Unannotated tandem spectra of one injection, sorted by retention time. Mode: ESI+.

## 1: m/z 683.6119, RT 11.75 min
    150.125 = 61
    171.061 = 46
    175.029 = 62
    226.949 = 61
    245.074 = 59
    266.135 = 51
    278.285 = 55
    283.078 = 58
    295.125 = 46
    297.142 = 47
    325.908 = 61
    375.196 = 46
    379.917 = 76
    430.912 = 46
    439.985 = 58
    443.180 = 46
    469.329 = 49
    478.164 = 50
    482.416 = 64
    488.281 = 68
    499.913 = 51
    520.592 = 50
    576.352 = 37
    596.407 = 53
    596.519 = 54
    613.132 = 46
    613.329 = 72
    616.932 = 50
    618.611 = 39
    642.163 = 46
    643.540 = 75
    663.095 = 57
    663.520 = 53
    681.434 = 100

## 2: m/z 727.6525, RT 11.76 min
    158.962 = 13
    207.098 = 15
    216.928 = 15
    226.947 = 28
    233.079 = 15
    243.930 = 17
    301.172 = 12
    353.159 = 12
    357.149 = 15
    421.898 = 12
    430.921 = 24
    440.232 = 14
    454.300 = 43
    456.860 = 14
    469.930 = 15
    471.923 = 17
    480.556 = 16
    536.382 = 14
    541.347 = 14
    593.820 = 15
    618.394 = 24
    647.569 = 12
    658.139 = 12
    658.605 = 30
    659.606 = 12
    660.617 = 22
    662.526 = 13
    685.429 = 100
    686.446 = 45
    687.448 = 22
    692.848 = 14
    695.374 = 14
    698.479 = 17
    706.830 = 21
    718.056 = 14
    725.571 = 13

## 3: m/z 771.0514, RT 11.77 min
    108.082 = 11
    122.092 = 10
    158.964 = 39
    195.191 = 10
    217.101 = 10
    226.951 = 100
    227.949 = 11
    258.072 = 11
    261.073 = 10
    294.943 = 9
    336.920 = 10
    353.159 = 9
    362.926 = 36
    365.071 = 11
    392.922 = 10
    430.911 = 36
    430.988 = 10
    432.919 = 10
    449.908 = 9
    465.316 = 13
    467.365 = 9
    481.813 = 10
    498.903 = 55
    500.999 = 11
    515.890 = 9
    553.849 = 9
    566.821 = 10
    566.890 = 33
    566.953 = 9
    567.893 = 10
    632.023 = 11
    634.869 = 21
    676.536 = 10
    769.408 = 17
    769.462 = 21
    771.045 = 11

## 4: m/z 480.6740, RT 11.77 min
    128.159 = 20
    141.122 = 17
    228.230 = 24
    229.231 = 20
    242.291 = 19
    243.249 = 18
    243.948 = 27
    256.297 = 38
    259.234 = 19
    270.310 = 16
    282.319 = 18
    284.292 = 29
    335.198 = 18
    411.214 = 19
    439.151 = 20
    440.311 = 19
    441.297 = 100
    441.995 = 17
    442.298 = 17
    477.355 = 18
    478.181 = 21
    478.291 = 18

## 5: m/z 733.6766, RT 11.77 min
    90.974 = 26
    158.968 = 22
    187.076 = 43
    200.954 = 24
    226.951 = 94
    228.208 = 23
    233.088 = 21
    249.109 = 32
    256.901 = 23
    261.070 = 25
    265.953 = 26
    279.082 = 54
    280.092 = 44
    294.944 = 37
    296.018 = 24
    362.927 = 100
    419.238 = 24
    430.703 = 23
    430.911 = 31
    446.887 = 24
    449.209 = 26
    460.282 = 22
    461.882 = 22
    486.932 = 22
    510.288 = 27
    561.339 = 25
    562.323 = 22
    566.873 = 31
    569.325 = 22
    617.386 = 22
    664.767 = 25
    673.471 = 41
    695.259 = 26
    700.663 = 27
    730.532 = 25
    731.523 = 38

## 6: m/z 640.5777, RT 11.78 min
    108.074 = 38
    129.985 = 38
    139.068 = 36
    158.965 = 39
    162.992 = 36
    167.002 = 32
    216.925 = 34
    227.121 = 36
    255.229 = 33
    270.984 = 32
    283.258 = 100
    284.264 = 33
    302.220 = 41
    311.293 = 72
    326.347 = 32
    333.939 = 40
    354.016 = 39
    366.921 = 38
    377.176 = 32
    391.172 = 38
    401.946 = 32
    437.219 = 41
    462.945 = 35
    468.803 = 33
    492.546 = 33
    569.323 = 45
    571.330 = 61
    593.772 = 33
    596.330 = 34
    611.424 = 40
    622.500 = 36
    634.866 = 33
    637.362 = 34
    637.623 = 33
    638.520 = 40
    640.587 = 96

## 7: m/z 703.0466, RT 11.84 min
    64.001 = 7
    158.962 = 85
    159.966 = 8
    197.975 = 8
    226.951 = 100
    228.954 = 8
    262.251 = 7
    283.179 = 8
    301.010 = 7
    304.150 = 8
    305.160 = 8
    314.949 = 8
    322.348 = 8
    362.927 = 21
    401.935 = 8
    430.912 = 92
    431.914 = 15
    453.918 = 7
    465.174 = 8
    490.870 = 11
    495.297 = 7
    495.594 = 9
    498.902 = 22
    506.954 = 8
    554.374 = 8
    566.889 = 20
    568.855 = 8
    634.870 = 11
    640.420 = 7
    676.924 = 7
    686.458 = 10
    699.495 = 9
    700.443 = 16
    700.660 = 16
    701.408 = 12
    701.459 = 8

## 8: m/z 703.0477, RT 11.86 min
    90.972 = 8
    135.006 = 8
    158.964 = 43
    162.992 = 7
    226.951 = 81
    228.957 = 14
    257.099 = 10
    265.960 = 9
    270.981 = 9
    280.150 = 10
    294.942 = 14
    320.870 = 11
    328.857 = 7
    362.926 = 42
    365.063 = 8
    365.337 = 8
    371.831 = 10
    386.284 = 7
    394.877 = 8
    430.914 = 100
    432.919 = 9
    434.295 = 9
    434.888 = 10
    447.207 = 7
    460.201 = 9
    489.346 = 8
    495.260 = 10
    498.905 = 25
    566.884 = 25
    569.387 = 8
    573.868 = 9
    699.470 = 15
    699.979 = 10
    700.474 = 12
    700.540 = 14
    701.397 = 27

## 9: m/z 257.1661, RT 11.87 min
    186.043 = 58
    187.062 = 63
    189.081 = 100
    226.165 = 56
    255.185 = 56

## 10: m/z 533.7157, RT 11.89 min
    158.962 = 21
    184.883 = 23
    226.948 = 100
    227.956 = 24
    241.097 = 21
    257.271 = 24
    265.961 = 82
    270.310 = 29
    271.318 = 23
    282.317 = 20
    283.313 = 36
    305.157 = 21
    318.781 = 21
    326.872 = 27
    362.922 = 47
    381.792 = 20
    389.305 = 22
    399.370 = 23
    401.922 = 20
    449.195 = 22
    453.788 = 29
    455.280 = 22
    463.370 = 31
    487.824 = 22
    489.812 = 22
    492.343 = 21
    492.533 = 28
    505.723 = 25
    526.657 = 26
    530.335 = 25
    530.720 = 26
    531.348 = 35
    531.448 = 21
    531.500 = 40

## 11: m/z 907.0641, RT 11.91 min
    165.013 = 10
    226.951 = 100
    227.949 = 23
    241.143 = 10
    242.914 = 9
    243.935 = 9
    266.990 = 9
    293.102 = 10
    294.939 = 13
    298.965 = 9
    299.730 = 9
    311.290 = 10
    333.088 = 9
    333.179 = 11
    362.924 = 30
    383.193 = 9
    421.906 = 9
    430.912 = 26
    469.186 = 10
    469.911 = 10
    483.727 = 9
    487.459 = 9
    494.569 = 34
    495.555 = 15
    498.896 = 15
    566.877 = 23
    597.890 = 10
    634.877 = 30
    636.904 = 12
    702.854 = 13
    770.844 = 21
    771.482 = 9
    772.492 = 10
    772.852 = 11
    841.581 = 9
    903.563 = 26

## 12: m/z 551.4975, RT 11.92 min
    156.985 = 32
    200.097 = 41
    227.199 = 33
    260.935 = 32
    269.310 = 35
    282.321 = 38
    297.334 = 31
    298.351 = 37
    319.912 = 34
    413.250 = 37
    418.930 = 38
    433.316 = 34
    446.823 = 42
    461.802 = 45
    465.260 = 40
    469.531 = 37
    477.320 = 32
    481.261 = 100
    481.322 = 31
    482.281 = 62
    484.454 = 37
    506.559 = 37
    508.276 = 36
    509.375 = 32
    533.354 = 42
    548.438 = 36
    549.442 = 42
    549.613 = 50
    549.666 = 40

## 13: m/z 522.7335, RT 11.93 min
    89.935 = 22
    137.111 = 21
    184.888 = 37
    188.994 = 21
    216.918 = 21
    226.948 = 23
    243.938 = 24
    268.293 = 20
    270.279 = 28
    270.315 = 100
    270.863 = 21
    283.182 = 20
    284.281 = 24
    296.354 = 27
    298.227 = 20
    330.844 = 22
    387.208 = 20
    453.176 = 20
    455.311 = 20
    483.340 = 21
    485.787 = 21
    493.974 = 28
    503.345 = 24
    513.840 = 23
    520.330 = 26
    520.573 = 66
    520.656 = 25

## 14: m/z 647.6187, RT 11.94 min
    107.966 = 30
    158.959 = 69
    173.115 = 33
    174.009 = 30
    174.940 = 34
    183.067 = 32
    211.061 = 78
    226.950 = 67
    227.127 = 33
    242.921 = 39
    243.937 = 52
    250.259 = 33
    262.262 = 31
    280.260 = 35
    284.296 = 57
    305.038 = 31
    311.940 = 49
    318.661 = 33
    325.065 = 30
    423.199 = 75
    441.941 = 33
    447.910 = 36
    449.283 = 33
    470.101 = 34
    481.319 = 33
    493.014 = 32
    511.966 = 30
    515.908 = 36
    535.327 = 100
    559.596 = 41
    577.343 = 33
    591.389 = 33
    632.263 = 30
    644.487 = 30
    645.483 = 98
    647.621 = 61

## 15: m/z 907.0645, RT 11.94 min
    158.965 = 16
    226.950 = 100
    243.942 = 11
    245.074 = 8
    293.173 = 8
    294.937 = 10
    312.296 = 7
    362.926 = 29
    371.816 = 7
    381.151 = 8
    387.239 = 10
    401.924 = 10
    430.914 = 31
    430.954 = 8
    432.923 = 7
    469.915 = 7
    470.334 = 10
    477.317 = 7
    494.566 = 8
    499.913 = 8
    520.229 = 7
    551.492 = 8
    566.892 = 12
    634.879 = 22
    702.864 = 19
    703.867 = 10
    722.766 = 8
    727.465 = 9
    770.849 = 20
    772.863 = 8
    865.338 = 7
    886.538 = 8
    902.615 = 8
    903.546 = 11
    904.564 = 15
    905.491 = 9

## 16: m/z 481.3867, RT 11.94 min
    90.986 = 24
    95.046 = 25
    149.030 = 22
    198.216 = 21
    243.286 = 20
    256.263 = 24
    289.888 = 22
    306.897 = 28
    312.144 = 20
    391.200 = 23
    414.967 = 19
    420.192 = 30
    437.314 = 18
    441.295 = 100
    442.302 = 29
    446.310 = 27
    478.316 = 22
    479.261 = 22
    479.300 = 27

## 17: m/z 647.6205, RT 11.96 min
    90.980 = 18
    130.156 = 21
    139.077 = 17
    165.053 = 18
    193.045 = 33
    198.978 = 22
    226.951 = 63
    233.069 = 18
    242.923 = 17
    262.251 = 37
    275.275 = 18
    276.120 = 18
    294.923 = 20
    309.947 = 19
    311.941 = 19
    362.924 = 30
    391.285 = 18
    406.194 = 22
    423.203 = 20
    423.251 = 19
    424.194 = 31
    459.295 = 23
    491.565 = 18
    535.324 = 100
    536.324 = 38
    581.854 = 19
    585.368 = 21
    616.268 = 22
    616.451 = 20
    630.620 = 28
    644.359 = 30
    644.555 = 18
    645.366 = 25
    645.500 = 41
    646.016 = 18
    647.615 = 42

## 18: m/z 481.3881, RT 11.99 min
    162.938 = 32
    191.175 = 32
    203.106 = 32
    209.033 = 33
    226.959 = 31
    232.119 = 39
    232.884 = 35
    243.031 = 35
    254.279 = 30
    257.085 = 44
    257.289 = 27
    267.116 = 31
    280.099 = 27
    283.171 = 27
    284.895 = 32
    367.251 = 27
    379.276 = 25
    410.305 = 27
    413.273 = 54
    441.295 = 100
    442.299 = 28
    443.317 = 38
    479.232 = 35
    479.265 = 28

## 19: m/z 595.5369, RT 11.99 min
    120.990 = 52
    151.048 = 35
    158.961 = 36
    179.000 = 43
    200.100 = 30
    200.145 = 29
    209.044 = 48
    214.109 = 35
    226.951 = 100
    242.922 = 36
    252.882 = 30
    254.279 = 33
    257.101 = 41
    259.128 = 31
    266.960 = 30
    282.318 = 33
    294.933 = 44
    296.328 = 33
    315.245 = 30
    325.114 = 44
    340.359 = 35
    343.857 = 28
    362.929 = 61
    393.197 = 37
    430.908 = 41
    478.533 = 31
    493.560 = 52
    511.208 = 34
    525.286 = 63
    526.299 = 33
    527.341 = 29
    532.866 = 40
    539.588 = 35
    543.274 = 36
    562.361 = 34
    593.489 = 41

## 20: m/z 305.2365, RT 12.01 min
    130.027 = 28
    149.016 = 30
    303.104 = 100

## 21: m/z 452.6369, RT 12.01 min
    124.119 = 73
    134.999 = 77
    184.892 = 73
    189.016 = 73
    207.001 = 62
    207.027 = 73
    216.917 = 62
    218.923 = 73
    226.947 = 73
    228.273 = 88
    240.279 = 93
    242.282 = 77
    257.306 = 95
    283.316 = 89
    293.184 = 100
    312.320 = 62
    315.150 = 80
    317.918 = 61
    329.092 = 71
    349.185 = 68
    371.155 = 70
    372.165 = 73
    382.162 = 71
    388.854 = 79
    414.258 = 62
    420.935 = 66
    449.301 = 61

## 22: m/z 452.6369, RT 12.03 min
    107.965 = 100
    130.156 = 80
    138.064 = 96
    181.946 = 78
    187.038 = 86
    215.255 = 98
    216.932 = 90
    226.951 = 98
    228.282 = 88
    233.107 = 72
    265.964 = 90
    309.136 = 80
    317.898 = 74
    350.175 = 90
    358.761 = 70
    371.172 = 66
    413.255 = 86
    420.429 = 76
    434.378 = 78
    450.290 = 90

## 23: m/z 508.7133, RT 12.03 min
    129.988 = 45
    226.950 = 100
    227.202 = 42
    256.264 = 62
    256.302 = 38
    265.948 = 39
    271.322 = 37
    280.867 = 38
    283.169 = 35
    288.015 = 38
    294.947 = 37
    297.156 = 34
    304.997 = 48
    312.004 = 32
    374.160 = 35
    375.223 = 43
    376.033 = 36
    410.190 = 34
    419.931 = 48
    421.213 = 38
    437.182 = 33
    438.293 = 75
    439.143 = 34
    441.288 = 100
    449.879 = 33
    453.787 = 32
    459.216 = 39
    461.209 = 36
    469.334 = 50
    470.335 = 34
    489.813 = 36
    505.285 = 35
    505.320 = 60
    506.313 = 36
    507.196 = 66

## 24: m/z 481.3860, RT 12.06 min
    95.087 = 19
    141.120 = 14
    158.968 = 15
    175.952 = 15
    189.041 = 14
    227.250 = 14
    228.268 = 14
    243.162 = 17
    252.971 = 17
    256.302 = 12
    280.157 = 19
    280.967 = 17
    303.796 = 16
    313.123 = 18
    362.927 = 13
    397.142 = 13
    438.460 = 14
    441.297 = 100
    442.292 = 28
    443.303 = 14
    477.308 = 14
    478.239 = 12
    478.282 = 20
    478.339 = 13
    479.266 = 25
    479.327 = 16
    479.794 = 16

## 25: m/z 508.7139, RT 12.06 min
    199.122 = 33
    232.976 = 41
    253.066 = 47
    254.280 = 32
    256.262 = 33
    256.299 = 34
    270.310 = 44
    283.176 = 32
    284.306 = 32
    284.332 = 46
    287.205 = 35
    302.982 = 35
    304.966 = 44
    316.799 = 32
    339.259 = 41
    341.895 = 31
    372.995 = 40
    380.364 = 35
    411.275 = 31
    437.238 = 39
    439.157 = 31
    441.302 = 67
    442.302 = 100
    443.311 = 34
    447.927 = 42
    465.248 = 47
    470.321 = 31
    471.098 = 77
    475.350 = 40
    489.351 = 35
    489.967 = 35
    505.513 = 49
    506.296 = 40
    506.332 = 41
    506.516 = 54
    506.563 = 36

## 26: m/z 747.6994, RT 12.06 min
    122.095 = 25
    147.074 = 13
    153.073 = 15
    158.963 = 29
    167.147 = 14
    173.095 = 14
    189.090 = 16
    205.084 = 37
    226.951 = 46
    233.075 = 19
    234.080 = 15
    251.090 = 100
    262.142 = 16
    269.105 = 20
    304.153 = 14
    310.976 = 15
    445.337 = 15
    447.903 = 17
    463.240 = 16
    499.887 = 14
    508.816 = 14
    575.354 = 39
    576.365 = 24
    589.316 = 13
    632.409 = 15
    633.436 = 18
    635.364 = 19
    663.553 = 14
    683.445 = 43
    687.472 = 24
    734.908 = 14
    744.531 = 58
    745.541 = 20
    745.687 = 15
    745.834 = 42
    746.068 = 15

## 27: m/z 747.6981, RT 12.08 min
    122.112 = 19
    135.006 = 18
    159.076 = 15
    164.079 = 15
    179.067 = 20
    194.047 = 15
    205.085 = 39
    226.947 = 28
    228.160 = 18
    233.080 = 35
    250.990 = 20
    251.092 = 100
    252.095 = 15
    291.238 = 17
    332.229 = 17
    379.285 = 16
    446.916 = 18
    474.958 = 21
    514.984 = 16
    575.350 = 35
    577.339 = 18
    615.845 = 18
    635.379 = 32
    677.813 = 18
    683.443 = 19
    687.483 = 21
    688.512 = 18
    705.406 = 16
    709.368 = 28
    717.523 = 16
    743.411 = 20
    743.503 = 21
    744.538 = 22
    744.820 = 24
    745.577 = 67
    745.831 = 33

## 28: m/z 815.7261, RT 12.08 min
    92.982 = 43
    150.126 = 51
    158.963 = 59
    226.951 = 94
    226.980 = 43
    243.938 = 49
    244.209 = 52
    251.089 = 81
    269.150 = 66
    270.143 = 47
    270.978 = 72
    297.098 = 61
    300.979 = 52
    304.969 = 44
    321.177 = 59
    340.233 = 48
    401.049 = 51
    420.886 = 44
    421.911 = 45
    447.903 = 46
    455.309 = 50
    463.236 = 57
    479.239 = 45
    497.585 = 47
    515.926 = 54
    581.760 = 49
    588.494 = 47
    609.319 = 45
    634.246 = 46
    705.433 = 46
    709.487 = 46
    743.433 = 50
    747.504 = 90
    812.580 = 91
    813.466 = 100
    813.801 = 65

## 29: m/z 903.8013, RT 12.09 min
    158.964 = 29
    226.951 = 100
    259.016 = 10
    265.950 = 9
    283.259 = 9
    294.938 = 14
    325.061 = 8
    344.914 = 10
    356.060 = 9
    362.931 = 10
    379.952 = 12
    420.902 = 9
    430.915 = 23
    431.915 = 9
    461.033 = 10
    461.261 = 9
    469.312 = 9
    484.546 = 10
    494.560 = 29
    495.565 = 16
    498.899 = 10
    517.469 = 9
    521.242 = 9
    566.890 = 18
    619.514 = 10
    631.243 = 9
    634.881 = 13
    638.915 = 9
    667.067 = 9
    702.873 = 14
    762.817 = 9
    770.851 = 29
    788.815 = 11
    823.633 = 11
    838.841 = 12
    901.736 = 13

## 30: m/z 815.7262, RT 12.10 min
    97.100 = 27
    144.085 = 24
    149.106 = 28
    150.125 = 44
    158.964 = 37
    216.923 = 33
    226.948 = 100
    269.108 = 28
    270.985 = 29
    271.981 = 32
    339.028 = 23
    352.136 = 28
    362.923 = 43
    379.928 = 32
    430.905 = 41
    480.989 = 24
    483.304 = 25
    494.568 = 28
    495.830 = 26
    508.551 = 24
    540.886 = 27
    623.971 = 31
    634.899 = 23
    649.446 = 27
    653.855 = 23
    707.489 = 28
    707.984 = 28
    725.558 = 28
    746.633 = 24
    747.492 = 40
    749.523 = 39
    760.826 = 24
    779.512 = 34
    787.873 = 29
    792.544 = 25
    798.627 = 26

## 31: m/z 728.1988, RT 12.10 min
    218.923 = 11
    223.096 = 18
    226.953 = 36
    238.229 = 15
    248.124 = 11
    253.877 = 14
    265.965 = 13
    279.086 = 12
    293.175 = 13
    315.109 = 12
    343.250 = 12
    345.281 = 13
    375.185 = 14
    388.247 = 12
    414.235 = 11
    430.921 = 20
    438.240 = 12
    446.349 = 13
    447.308 = 11
    454.307 = 100
    455.304 = 22
    456.306 = 13
    522.652 = 11
    525.280 = 13
    556.443 = 13
    594.912 = 15
    612.927 = 12
    646.301 = 14
    658.374 = 15
    670.650 = 12
    682.478 = 12
    685.436 = 40
    686.439 = 18
    687.444 = 17
    692.703 = 13
    726.599 = 15

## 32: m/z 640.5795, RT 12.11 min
    158.962 = 36
    203.064 = 39
    226.950 = 60
    232.985 = 60
    243.114 = 42
    265.964 = 50
    268.964 = 36
    272.155 = 46
    280.307 = 44
    283.262 = 43
    295.191 = 43
    305.978 = 38
    322.145 = 36
    353.239 = 52
    361.264 = 46
    372.999 = 41
    391.185 = 47
    439.201 = 46
    439.281 = 51
    467.065 = 44
    485.284 = 50
    531.780 = 45
    544.362 = 37
    558.261 = 37
    562.359 = 37
    569.315 = 78
    606.976 = 46
    637.362 = 40
    637.456 = 52
    637.604 = 41
    638.677 = 100

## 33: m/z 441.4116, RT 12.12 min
    121.100 = 26
    123.095 = 27
    158.965 = 58
    173.118 = 36
    197.972 = 27
    212.073 = 34
    226.947 = 28
    239.148 = 24
    265.964 = 40
    305.130 = 23
    305.967 = 26
    307.152 = 27
    313.084 = 24
    313.116 = 25
    317.093 = 31
    337.144 = 32
    353.119 = 31
    361.200 = 25
    369.238 = 23
    371.160 = 49
    372.164 = 36
    374.245 = 27
    379.204 = 25
    381.396 = 25
    399.251 = 60
    401.277 = 23
    406.732 = 36
    412.418 = 26
    422.807 = 27
    438.244 = 90
    438.503 = 100
    439.160 = 27
    439.240 = 77
    439.274 = 34
    439.504 = 75
    439.794 = 23

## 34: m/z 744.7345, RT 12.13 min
    158.968 = 19
    187.070 = 25
    197.967 = 20
    205.085 = 44
    223.098 = 33
    226.950 = 26
    233.079 = 58
    243.942 = 18
    244.141 = 23
    245.121 = 27
    251.091 = 100
    252.096 = 22
    265.959 = 36
    269.103 = 55
    270.988 = 19
    283.259 = 19
    284.950 = 23
    311.007 = 22
    362.922 = 32
    463.226 = 27
    469.925 = 19
    494.572 = 19
    517.356 = 19
    566.888 = 26
    572.389 = 22
    576.357 = 26
    582.265 = 18
    627.466 = 22
    633.432 = 27
    635.363 = 29
    640.370 = 21
    687.482 = 53
    688.486 = 25
    741.451 = 21
    742.446 = 19
    742.524 = 45

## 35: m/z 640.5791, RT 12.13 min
    111.118 = 49
    122.092 = 51
    149.057 = 32
    165.010 = 38
    171.111 = 32
    197.970 = 40
    205.110 = 35
    226.950 = 55
    243.137 = 40
    245.127 = 50
    265.957 = 36
    268.116 = 35
    300.969 = 37
    331.207 = 38
    334.998 = 44
    336.923 = 41
    348.174 = 32
    425.208 = 34
    435.208 = 41
    437.161 = 43
    439.210 = 36
    440.220 = 39
    440.958 = 47
    441.227 = 34
    469.317 = 38
    504.958 = 34
    507.308 = 35
    509.156 = 32
    534.311 = 34
    557.316 = 41
    569.310 = 39
    573.202 = 48
    637.222 = 33
    637.418 = 39
    638.398 = 39
    640.581 = 100

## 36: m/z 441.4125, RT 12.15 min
    107.005 = 60
    140.142 = 61
    147.078 = 64
    207.023 = 98
    265.119 = 66
    304.971 = 64
    371.156 = 79
    401.269 = 52
    420.259 = 69
    438.245 = 76
    438.500 = 97
    439.232 = 100
    439.507 = 84

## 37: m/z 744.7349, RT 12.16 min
    215.070 = 19
    226.947 = 31
    229.118 = 18
    233.079 = 33
    243.950 = 22
    251.089 = 100
    252.090 = 47
    252.910 = 19
    265.960 = 49
    269.098 = 25
    273.090 = 21
    290.134 = 20
    301.216 = 20
    305.173 = 19
    311.289 = 18
    362.947 = 22
    362.981 = 18
    382.238 = 19
    469.926 = 32
    514.308 = 21
    520.304 = 19
    521.307 = 36
    540.896 = 22
    572.382 = 21
    575.347 = 27
    576.354 = 48
    632.410 = 59
    633.432 = 21
    635.370 = 26
    664.610 = 18
    684.502 = 24
    685.516 = 41
    687.476 = 43
    688.472 = 27
    741.449 = 25
    742.522 = 37

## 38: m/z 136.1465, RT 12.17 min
    94.052 = 8
    105.950 = 6
    106.064 = 12
    107.069 = 7
    109.082 = 8
    120.081 = 20
    121.087 = 100
    121.114 = 6
    122.094 = 9
    131.873 = 10
    134.099 = 7

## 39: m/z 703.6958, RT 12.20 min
    129.990 = 9
    150.975 = 8
    156.982 = 7
    158.962 = 52
    194.869 = 7
    226.951 = 83
    227.960 = 7
    258.156 = 8
    271.070 = 7
    294.934 = 15
    328.251 = 8
    334.947 = 9
    349.252 = 9
    357.240 = 7
    362.926 = 39
    362.991 = 7
    363.947 = 9
    403.068 = 7
    430.911 = 100
    431.919 = 7
    432.917 = 13
    433.938 = 7
    479.259 = 32
    480.275 = 11
    495.262 = 14
    498.902 = 33
    551.348 = 8
    566.879 = 23
    566.926 = 11
    591.386 = 24
    592.387 = 31
    593.396 = 15
    699.432 = 10
    701.390 = 16
    701.480 = 7
    701.547 = 10

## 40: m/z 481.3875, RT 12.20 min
    158.958 = 11
    171.064 = 11
    189.082 = 11
    243.119 = 10
    254.286 = 10
    266.967 = 11
    275.154 = 11
    289.096 = 13
    309.199 = 13
    312.222 = 14
    315.177 = 10
    337.143 = 12
    366.121 = 13
    415.142 = 10
    441.298 = 100
    442.301 = 14
    445.336 = 11
    477.564 = 13
    479.264 = 14
    479.514 = 14
    481.393 = 14

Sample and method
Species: Cyanobacteria
MS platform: maXis
Study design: A library of chromatographic fractions from cyanobacteria collections was profiled by LC-MS/MS for molecular networking and natural product discovery. Runs are plate-well fractions plus DMSO and solvent blanks; no treatment comparison is designed.
Preparation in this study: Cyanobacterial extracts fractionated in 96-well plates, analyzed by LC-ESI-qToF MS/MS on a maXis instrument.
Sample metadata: method: LC-ESI-qToF MS/MS, maXis
Dataset: Cyanobacteria
Accession: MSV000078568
